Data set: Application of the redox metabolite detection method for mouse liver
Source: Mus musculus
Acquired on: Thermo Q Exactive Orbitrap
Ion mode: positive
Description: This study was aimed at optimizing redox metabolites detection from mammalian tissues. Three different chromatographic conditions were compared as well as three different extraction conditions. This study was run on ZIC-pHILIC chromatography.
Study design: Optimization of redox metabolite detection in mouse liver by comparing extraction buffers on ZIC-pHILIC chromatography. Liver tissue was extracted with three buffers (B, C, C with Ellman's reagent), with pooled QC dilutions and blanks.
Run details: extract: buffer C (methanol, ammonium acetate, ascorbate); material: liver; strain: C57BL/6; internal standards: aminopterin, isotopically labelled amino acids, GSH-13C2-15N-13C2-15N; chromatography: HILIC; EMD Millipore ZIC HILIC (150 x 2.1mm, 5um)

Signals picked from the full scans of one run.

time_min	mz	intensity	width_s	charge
7.50	591.140	6.2e4	14	-
7.50	154.038	5.2e4	15	-
7.50	191.105	3.9e4	11	-
7.50	261.144	3.8e4	18	-
7.50	471.105	3.5e4	9	-
7.50	121.065	3.4e4	21	-
7.50	456.112	3.4e4	15	-
7.50	213.123	3.2e4	63	-
7.50	251.988	3.0e4	12	-
7.50	122.060	3.0e4	15	-
7.53	241.154	8.2e4	30	-
7.53	466.156	8.0e4	14	-
7.53	248.027	5.8e4	20	-
7.53	194.067	5.3e4	20	-
7.53	351.028	4.1e4	15	-
7.53	107.070	3.9e4	142	-
7.53	182.073	3.1e4	6	-
7.55	189.123	2.8e5	17	1
7.55	175.058	1.8e5	20	-
7.55	210.089	1.6e5	17	-
7.55	136.014	6.0e4	15	-
7.55	440.138	5.2e4	21	-
7.55	170.118	2.7e4	15	-
7.58	118.123	4.8e4	26	-
7.58	267.137	3.3e4	11	-
7.58	127.075	3.1e4	23	-
7.58	202.922	3.0e4	9	-
7.58	388.146	2.9e4	17	-
7.58	230.006	2.4e4	17	-
7.60	197.975	4.7e4	18	-
7.60	218.987	4.4e4	9	-
7.60	269.149	4.1e4	12	-
7.60	223.107	3.6e4	15	-
7.60	364.342	2.9e4	21	-
7.60	752.513	2.6e4	17	-
7.60	154.086	2.4e4	14	-
7.63	236.014	2.2e5	27	-
7.63	119.085	1.2e5	69	-
7.63	201.087	3.5e4	23	-
7.63	159.157	2.7e4	14	-
7.63	226.097	2.5e4	11	-
7.65	496.340	3.4e4	11	-
7.65	685.201	2.8e4	17	-
7.68	234.982	5.1e4	20	-
7.68	189.087	4.5e4	38	-
7.68	280.105	3.5e4	35	-
7.68	340.267	3.3e4	21	-
7.68	306.300	2.8e4	18	-
7.68	278.269	2.6e4	8	-
7.68	601.522	2.3e4	17	-
7.68	355.116	2.3e4	20	-
7.70	132.102	2.5e5	20	-
7.70	276.144	2.3e5	15	-
7.70	139.018	1.2e5	95	-
7.70	170.964	6.0e4	11	-
7.70	230.102	3.2e4	11	-
7.73	122.081	1.8e5	17	-
7.73	172.133	7.4e4	158	-
7.73	306.154	5.5e4	32	-
7.73	177.087	4.6e4	30	-
7.73	231.170	4.0e4	12	-
7.73	556.441	3.9e4	101	-
7.73	204.134	3.2e4	15	-
7.73	214.253	3.0e4	15	-
7.73	181.122	2.7e4	23	-
7.73	422.028	2.6e4	9	-
7.75	354.285	2.3e4	20	-
7.78	144.066	2.2e5	20	-
7.78	229.154	1.4e5	17	-
7.78	377.031	1.2e5	17	-
7.78	366.133	1.1e5	14	-
7.78	128.071	5.0e4	54	-
7.78	237.108	4.4e4	21	-
7.78	546.463	4.0e4	116	-
7.78	449.293	2.7e4	11	-
7.78	173.119	2.4e4	11	-
7.81	190.144	1.0e5	17	-
7.81	270.958	9.7e4	17	-
7.81	212.999	9.5e4	18	-
7.81	354.126	8.0e4	9	-
7.81	148.982	6.2e4	15	-
7.81	146.092	6.0e4	18	-
7.81	377.203	5.8e4	14	-
7.81	350.101	5.0e4	14	-
7.81	191.111	4.4e4	24	-
7.81	807.571	4.3e4	20	-
7.81	262.128	4.2e4	23	-
7.81	244.112	3.4e4	12	-
7.81	255.009	2.9e4	68	-
7.81	448.350	2.7e4	24	-
7.81	253.103	2.7e4	11	-
7.83	399.013	9.4e4	17	-
7.83	393.095	6.9e4	17	-
7.83	224.977	6.7e4	23	-
7.83	403.010	6.7e4	15	-
7.83	266.962	5.9e4	18	-
7.83	288.203	5.3e4	8	-
7.83	174.992	4.2e4	98	-
7.83	208.191	3.7e4	142	-
7.83	362.211	3.3e4	24	-
7.86	332.145	1.2e5	12	-
7.86	304.139	1.1e5	14	-
7.86	395.017	9.5e4	15	-
7.86	122.060	2.5e4	9	-
7.88	173.092	1.5e5	18	-
7.88	260.074	6.7e4	26	-
7.88	213.123	4.3e4	27	-
7.88	291.253	4.2e4	47	-
7.88	614.482	3.6e4	47	-
7.88	685.203	3.4e4	18	-
7.88	333.173	3.4e4	14	-
7.88	154.086	2.6e4	8	-
7.88	248.976	2.5e4	15	-
7.91	307.095	2.6e5	14	-
7.91	162.124	2.4e5	14	-
7.91	162.167	2.3e5	17	-
7.91	162.101	1.7e5	15	-
7.91	162.056	1.4e5	10	-
7.91	162.135	1.3e5	9	-
7.91	244.129	1.2e5	17	-
7.91	288.144	1.1e5	24	-
7.91	352.153	1.0e5	12	-
7.91	249.108	7.7e4	11	-
7.91	80.948	6.0e4	30	-
7.91	248.124	5.4e4	21	-
7.91	260.197	5.2e4	15	-
7.91	169.134	4.4e4	48	-
7.91	150.027	4.1e4	149	-
7.91	270.315	3.8e4	33	-
7.91	155.154	3.5e4	35	-
7.91	423.012	3.5e4	21	-
7.91	535.265	3.3e4	53	-
7.91	169.086	3.0e4	27	-
7.91	483.408	2.6e4	14	-
7.93	137.046	2.2e5	11	-
7.93	162.169	1.2e5	12	-
7.93	162.090	1.2e5	11	-
7.93	533.387	3.8e4	139	-
7.93	106.086	3.8e4	33	-
7.93	397.033	3.7e4	12	-
7.93	74.113	3.0e4	50	-
7.96	162.058	1.9e5	17	-
7.96	332.170	1.8e5	21	-
7.96	102.091	9.1e4	24	-
7.96	134.026	5.3e4	7	-
7.96	103.039	5.1e4	17	-
7.96	332.999	4.0e4	41	-
7.96	210.007	3.8e4	9	-
7.96	580.322	3.8e4	35	-
7.96	109.101	3.1e4	24	-
7.96	198.113	3.0e4	21	-
7.98	429.092	1.2e5	17	-
7.98	832.113	1.2e5	14	1
7.98	211.019	1.2e5	18	-
7.98	166.053	7.3e4	17	-
7.98	161.130	4.6e4	12	-
7.98	424.543	4.3e4	14	-
7.98	220.182	3.9e4	140	-
7.98	177.091	3.6e4	72	-
7.98	251.070	3.4e4	18	-
7.98	90.013	3.0e4	9	-
7.98	180.102	2.8e4	14	-
8.01	122.027	6.7e4	17	-
8.01	854.093	6.7e4	12	-
8.01	376.196	6.7e4	12	-
8.01	405.570	6.2e4	14	-
8.01	165.120	5.5e4	14	-
8.01	85.028	5.1e4	18	-
8.01	369.213	4.2e4	18	-
8.01	577.413	4.2e4	33	-
8.01	758.220	4.2e4	113	-
8.01	252.159	4.1e4	131	-
8.01	185.117	4.0e4	26	-
8.01	88.022	3.9e4	23	-
8.01	125.015	3.5e4	14	-
8.01	334.338	2.9e4	21	-
8.03	183.162	1.7e5	27	-
8.03	596.217	1.4e5	14	-
8.03	320.170	1.0e5	17	-
8.03	160.126	1.0e5	11	-
8.03	423.085	8.7e4	15	-
8.03	134.027	6.7e4	12	-
8.03	246.144	6.7e4	15	-
8.03	213.064	6.0e4	14	-
8.03	200.165	5.4e4	32	-
8.03	250.074	4.4e4	11	-
8.03	422.338	4.4e4	57	-
8.03	157.170	4.2e4	111	-
8.03	364.136	4.1e4	51	-
8.03	186.149	3.7e4	17	-
8.03	405.300	2.9e4	33	-
8.03	188.129	2.9e4	11	-
8.06	197.090	2.8e5	15	-
8.06	274.187	1.9e5	17	-
8.06	380.112	7.2e4	12	-
8.06	160.128	6.4e4	9	-
8.06	160.140	5.6e4	14	-
8.06	172.097	5.4e4	119	-
8.06	447.051	5.0e4	9	-
8.06	289.139	4.7e4	17	-
8.06	112.076	4.0e4	17	-
8.06	143.107	3.7e4	29	-
8.08	181.008	1.8e5	17	-
8.08	359.204	3.9e4	11	-
8.08	269.110	3.7e4	11	-
8.08	408.368	3.2e4	14	-
8.08	226.097	2.5e4	27	-
8.11	291.021	2.4e5	12	-
8.11	302.087	1.8e5	15	-
8.11	190.118	9.9e4	15	-
8.11	98.984	9.6e4	27	-
8.11	292.115	8.3e4	12	-
8.11	203.103	6.0e4	17	-
8.11	237.108	4.8e4	24	-
8.11	141.139	4.3e4	45	-
8.11	162.998	4.0e4	14	-
8.11	402.094	3.4e4	12	-
8.11	332.095	3.1e4	8	-
8.11	143.040	3.0e4	35	-
8.11	140.126	2.9e4	20	-
8.13	173.021	9.5e4	15	-
8.13	342.131	7.2e4	17	-
8.13	156.102	5.1e4	26	-
8.13	185.159	4.7e4	30	-
8.13	347.017	3.4e4	9	-
8.13	118.069	3.0e4	27	-
8.13	308.279	2.5e4	12	-
8.16	334.186	2.0e5	14	-
8.16	127.050	6.8e4	15	-
8.16	275.124	5.7e4	12	-
8.16	203.139	5.0e4	27	-
8.16	168.077	3.8e4	17	-
8.16	147.076	3.7e4	18	-
8.16	285.013	3.4e4	11	-
8.16	306.995	3.1e4	12	-
8.16	220.133	2.9e4	53	-
8.16	126.091	2.7e4	18	-
8.16	197.154	2.4e4	15	-
8.16	122.060	2.2e4	12	-
8.18	132.077	1.1e5	15	-
8.18	204.098	4.8e4	20	-
8.21	203.015	1.4e5	21	-
8.21	118.082	5.4e4	9	-
8.21	274.110	4.8e4	14	-
8.21	428.036	3.1e4	14	-
8.21	138.091	2.9e4	15	-
8.26	618.058	1.6e5	15	1
8.26	246.181	8.3e4	12	-
8.26	125.096	3.2e4	26	-
8.26	211.169	3.1e4	32	-
8.26	214.253	2.6e4	15	-
8.28	640.039	4.5e4	14	-
8.28	253.180	3.2e4	38	-
8.28	127.075	2.9e4	17	-
8.28	270.119	2.9e4	11	-
8.28	181.122	2.7e4	6	-
8.31	192.050	1.8e5	41	-
8.31	277.089	9.0e4	15	-
8.31	388.057	6.9e4	12	-
8.31	854.158	5.8e4	15	1
8.31	335.181	5.3e4	9	-
8.31	141.051	4.8e4	117	-
8.31	169.122	3.3e4	32	-
8.31	225.196	3.1e4	29	-
8.31	432.238	3.0e4	21	-
8.31	156.991	2.8e4	9	-
8.31	758.220	2.7e4	12	-
8.31	280.162	2.6e4	9	-
8.31	234.134	2.6e4	11	-
8.31	117.066	2.6e4	12	-
8.31	188.129	2.5e4	14	-
8.31	122.096	2.3e4	14	-
8.31	364.342	2.2e4	14	-
8.33	128.954	2.5e5	17	-
8.33	201.016	9.3e4	14	-
8.33	272.113	9.0e4	14	-
8.33	236.014	8.2e4	18	-
8.33	394.065	7.2e4	11	-
8.33	164.067	6.6e4	39	-
8.33	416.047	5.8e4	11	-
8.33	236.998	4.6e4	139	-
8.33	222.998	4.3e4	11	-
8.33	190.050	4.0e4	39	-
8.33	312.105	3.8e4	8	-
8.33	280.105	3.4e4	30	-
8.33	238.180	2.3e4	18	-
8.33	752.514	2.2e4	9	-
8.36	275.069	1.5e5	12	-
8.36	178.107	1.2e5	20	-
8.36	139.018	1.1e5	47	-
8.36	423.190	7.3e4	14	-
8.36	357.213	7.2e4	21	-
8.36	291.155	6.2e4	12	-
8.36	118.090	5.9e4	15	-
8.36	118.092	4.6e4	11	-
8.36	233.174	4.2e4	45	-
8.36	588.447	3.9e4	38	-
8.36	82.065	3.7e4	8	-
8.36	477.398	3.6e4	32	-
8.36	621.440	3.4e4	11	-
8.36	103.131	3.4e4	29	-
8.36	236.113	2.8e4	18	-
8.36	88.112	2.8e4	20	-
8.36	159.149	2.7e4	20	-
8.38	344.088	1.7e5	15	-
8.38	144.927	5.9e4	15	-
8.38	154.134	5.3e4	50	-
8.38	255.008	3.7e4	26	-
8.38	380.155	3.3e4	9	-
8.38	96.044	3.2e4	15	-
8.38	186.149	3.1e4	9	-
8.38	496.340	3.0e4	11	-
8.38	125.015	2.4e4	17	-
8.41	783.571	2.7e4	11	-
8.43	180.978	7.5e4	20	-
8.43	366.070	3.8e4	11	-
8.46	406.132	2.2e5	23	1
8.46	249.037	3.7e4	15	-
8.46	339.131	2.5e4	12	-
8.48	378.150	1.6e5	17	-
8.48	182.165	6.9e4	27	-
8.48	557.246	5.3e4	27	-
8.48	230.006	5.1e4	17	-
8.48	168.123	3.6e4	26	-
8.48	413.266	3.3e4	23	-
8.51	138.055	2.7e5	6	-
8.51	194.085	2.4e5	36	-
8.51	250.093	2.1e5	6	-
8.51	132.102	2.0e5	9	-
8.51	202.069	1.9e5	17	-
8.51	260.185	1.7e5	6	-
8.51	183.149	1.4e5	38	-
8.51	166.086	1.2e5	8	-
8.51	268.104	1.1e5	6	-
8.51	74.098	9.9e4	36	-
8.51	167.154	9.9e4	9	-
8.51	140.068	9.1e4	8	-
8.51	145.170	7.2e4	33	-
8.51	193.095	7.1e4	12	-
8.51	141.066	6.2e4	11	-
8.51	549.413	6.0e4	25	-
8.51	186.160	5.7e4	39	-
8.51	185.963	5.3e4	14	-
8.51	121.040	4.8e4	48	-
8.51	413.083	4.3e4	16	-
8.51	125.107	4.2e4	35	-
8.51	126.103	4.1e4	36	-
8.51	316.188	4.0e4	20	-
8.51	314.146	3.6e4	44	-
8.51	142.086	3.2e4	41	-
8.51	499.205	3.2e4	14	-
8.51	198.113	3.0e4	20	-
8.51	136.076	2.7e4	14	-
8.53	241.129	2.8e5	14	-
8.53	280.092	1.8e5	11	-
8.53	134.081	1.7e5	18	-
8.53	400.132	1.4e5	17	-
8.53	216.066	7.6e4	15	-
8.53	148.097	7.5e4	15	-
8.53	157.134	5.5e4	20	-
8.53	207.057	5.2e4	42	-
8.53	457.158	5.0e4	21	-
8.53	256.090	4.2e4	27	-
8.53	403.014	3.9e4	18	-
8.53	151.112	3.9e4	38	-
8.53	177.055	3.8e4	36	-
8.53	537.355	3.2e4	14	-
8.53	408.368	2.9e4	20	-
8.56	263.073	2.6e5	15	-
8.56	176.128	1.6e5	17	-
8.56	521.381	1.5e5	24	1
8.56	493.350	1.4e5	25	1
8.56	181.028	8.1e4	25	-
8.56	323.000	7.1e4	16	-
8.56	203.062	7.0e4	12	-
8.56	203.040	5.8e4	19	-
8.56	257.003	4.3e4	13	-
8.56	459.070	4.0e4	12	-
8.56	185.053	3.8e4	11	-
8.56	252.123	3.7e4	33	-
8.56	114.055	3.2e4	14	-
8.58	302.070	1.9e5	27	-
8.58	310.113	1.6e5	15	-
8.58	274.092	6.5e4	15	-
8.58	399.081	6.1e4	22	-
8.58	339.059	5.4e4	25	-
8.58	195.088	4.0e4	50	-
8.58	163.071	3.6e4	17	-
8.58	761.587	3.5e4	10	-
8.58	226.159	3.4e4	15	-
8.61	286.139	1.3e5	15	-
8.61	234.133	7.7e4	16	-
8.61	123.989	5.1e4	14	-
8.61	174.992	4.1e4	48	-
8.61	385.003	4.1e4	16	-
8.61	178.071	3.4e4	13	-
8.63	463.145	2.1e5	15	-
8.63	174.087	2.0e5	20	-
8.63	221.063	1.9e5	22	-
8.63	191.103	1.9e5	13	-
